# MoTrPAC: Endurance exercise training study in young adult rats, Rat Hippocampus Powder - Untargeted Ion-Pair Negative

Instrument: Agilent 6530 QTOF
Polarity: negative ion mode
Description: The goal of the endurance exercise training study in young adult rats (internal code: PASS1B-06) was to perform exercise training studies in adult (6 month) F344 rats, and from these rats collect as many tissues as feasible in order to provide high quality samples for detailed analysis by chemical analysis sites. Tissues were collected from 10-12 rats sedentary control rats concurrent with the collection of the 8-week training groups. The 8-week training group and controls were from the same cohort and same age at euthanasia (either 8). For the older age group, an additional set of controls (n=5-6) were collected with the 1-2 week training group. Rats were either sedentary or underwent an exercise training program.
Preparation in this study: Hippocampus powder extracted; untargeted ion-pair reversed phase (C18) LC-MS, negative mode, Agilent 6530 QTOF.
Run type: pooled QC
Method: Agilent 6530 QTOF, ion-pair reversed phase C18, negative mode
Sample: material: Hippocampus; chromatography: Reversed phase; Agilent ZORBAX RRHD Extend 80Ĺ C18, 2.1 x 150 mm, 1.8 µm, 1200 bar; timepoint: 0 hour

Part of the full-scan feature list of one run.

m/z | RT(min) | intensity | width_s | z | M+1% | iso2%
971.172 | 15.60 | 1.3e3 | 6 | - | - | -
719.197 | 15.60 | 1.0e3 | 7 | - | - | -
886.196 | 15.60 | 9.9e2 | 8 | - | - | -
682.386 | 15.60 | 9.8e2 | 30 | - | - | -
782.565 | 15.60 | 9.1e2 | 8 | - | - | -
390.269 | 15.61 | 3.1e3 | 4 | - | - | -
801.214 | 15.61 | 2.2e3 | 5 | - | - | -
407.258 | 15.61 | 1.7e3 | 6 | - | - | -
634.220 | 15.61 | 1.7e3 | 8 | - | - | -
541.326 | 15.61 | 1.5e3 | 8 | - | - | -
971.865 | 15.61 | 1.3e3 | 12 | 1 | 77 | -
390.309 | 15.61 | 1.2e3 | 14 | - | - | -
511.305 | 15.63 | 3.7e3 | 5 | - | - | -
873.499 | 15.63 | 1.5e3 | 6 | 1 | 82 | -
520.313 | 15.63 | 1.3e3 | 8 | - | - | -
723.376 | 15.63 | 1.2e3 | 10 | - | - | -
601.418 | 15.65 | 3.8e3 | 6 | 1 | 27 | -
788.521 | 15.65 | 3.7e3 | 5 | 1 | 42 | -
1032.565 | 15.65 | 2.4e3 | 6 | 1 | 50 | -
947.584 | 15.65 | 2.0e3 | 7 | 1 | 48 | -
957.632 | 15.65 | 1.5e3 | 8 | 1 | 51 | -
609.349 | 15.65 | 1.4e3 | 10 | - | - | -
687.458 | 15.65 | 1.3e3 | 4 | - | - | -
650.366 | 15.65 | 1.1e3 | 14 | - | - | -
718.414 | 15.65 | 1.1e3 | 28 | - | - | -
930.506 | 15.65 | 1.1e3 | 36 | - | - | -
606.376 | 15.65 | 9.9e2 | 7 | - | - | -
596.280 | 15.65 | 9.5e2 | 6 | - | - | -
1057.142 | 15.66 | 4.2e3 | 9 | 1 | 34 | -
571.336 | 15.66 | 3.4e3 | 7 | - | - | -
925.605 | 15.66 | 2.7e3 | 5 | 1 | 58 | -
629.281 | 15.66 | 2.3e3 | 8 | - | - | -
443.239 | 15.66 | 2.0e3 | 7 | - | - | -
1117.542 | 15.66 | 1.7e3 | 4 | - | - | -
402.298 | 15.66 | 1.3e3 | 9 | - | - | -
948.525 | 15.66 | 9.1e2 | 13 | - | - | -
1142.119 | 15.68 | 3.7e3 | 8 | 1 | 37 | -
634.341 | 15.68 | 3.0e3 | 10 | 1 | 46 | -
564.366 | 15.68 | 2.9e3 | 11 | - | - | -
446.214 | 15.68 | 2.3e3 | 6 | - | - | -
581.455 | 15.68 | 1.9e3 | 6 | 1 | 52 | -
1033.988 | 15.68 | 1.8e3 | 13 | - | - | -
708.308 | 15.68 | 1.1e3 | 8 | - | - | -
939.521 | 15.68 | 1.0e3 | 34 | - | - | -
559.473 | 15.68 | 9.3e2 | 4 | - | - | -
660.353 | 15.68 | 9.1e2 | 11 | - | - | -
626.306 | 15.70 | 1.9e3 | 5 | - | - | -
528.217 | 15.70 | 1.3e3 | 7 | - | - | -
711.286 | 15.70 | 1.0e3 | 11 | - | - | -
1041.040 | 15.70 | 9.3e2 | 26 | - | - | -
567.342 | 15.71 | 3.4e3 | 11 | - | - | -
568.353 | 15.71 | 2.5e3 | 7 | 1 | 36 | -
433.275 | 15.71 | 2.3e3 | 5 | - | - | -
572.331 | 15.71 | 1.6e3 | 13 | - | - | -
965.531 | 15.71 | 1.1e3 | 32 | - | - | -
537.321 | 15.71 | 1.1e3 | 7 | - | - | -
912.488 | 15.73 | 1.1e3 | 26 | 1 | 83 | -
618.299 | 15.73 | 1.0e3 | 27 | - | - | -
920.550 | 15.73 | 1.0e3 | 21 | - | - | -
826.271 | 15.73 | 9.1e2 | 12 | - | - | -
480.309 | 15.74 | 3.2e3 | 6 | 1 | 38 | -
231.944 | 15.74 | 1.7e3 | 85 | - | - | -
923.525 | 15.74 | 1.5e3 | 20 | 1 | 64 | -
714.260 | 15.74 | 1.4e3 | 12 | - | - | -
438.298 | 15.74 | 1.2e3 | 7 | - | - | -
410.161 | 15.74 | 9.8e2 | 21 | - | - | -
409.271 | 15.74 | 9.3e2 | 7 | - | - | -
918.529 | 15.74 | 9.2e2 | 15 | - | - | -
868.499 | 15.76 | 1.2e3 | 24 | - | - | -
565.288 | 15.76 | 1.1e3 | 5 | - | - | -
543.342 | 15.78 | 3.3e3 | 9 | - | - | -
540.366 | 15.78 | 2.3e3 | 9 | 1 | 38 | -
627.432 | 15.78 | 1.6e3 | 9 | - | - | -
544.339 | 15.78 | 1.5e3 | 6 | - | - | -
587.358 | 15.78 | 1.1e3 | 10 | - | - | -
805.451 | 15.78 | 1.1e3 | 7 | - | - | -
929.515 | 15.78 | 1.0e3 | 22 | - | - | -
798.273 | 15.78 | 1.0e3 | 6 | - | - | -
806.444 | 15.78 | 9.6e2 | 6 | - | - | -
652.381 | 15.78 | 9.6e2 | 5 | - | - | -
906.515 | 15.78 | 9.1e2 | 25 | - | - | -
807.440 | 15.78 | 8.8e2 | 7 | - | - | -
952.403 | 15.79 | 1.5e3 | 8 | 1 | 76 | -
947.518 | 15.79 | 1.0e3 | 31 | - | - | -
267.233 | 15.79 | 9.4e2 | 7 | - | - | -
883.253 | 15.79 | 9.0e2 | 8 | - | - | -
1124.208 | 15.79 | 8.9e2 | 13 | - | - | -
583.376 | 15.81 | 3.5e3 | 10 | - | - | -
771.443 | 15.81 | 2.6e3 | 7 | - | - | -
755.306 | 15.81 | 2.5e3 | 9 | 1 | 41 | -
841.288 | 15.81 | 1.5e3 | 5 | - | - | -
921.505 | 15.81 | 8.9e2 | 36 | - | - | -
914.501 | 15.81 | 8.9e2 | 26 | 1 | 77 | -
905.517 | 15.83 | 1.2e3 | 14 | - | - | -
824.606 | 15.83 | 1.2e3 | 28 | - | - | -
465.320 | 15.83 | 1.2e3 | 5 | - | - | -
924.520 | 15.83 | 1.1e3 | 13 | 1 | 53 | -
963.529 | 15.83 | 1.1e3 | 11 | 1 | 59 | -
896.492 | 15.83 | 1.0e3 | 23 | - | - | -
954.254 | 15.84 | 9.5e2 | 11 | - | - | -
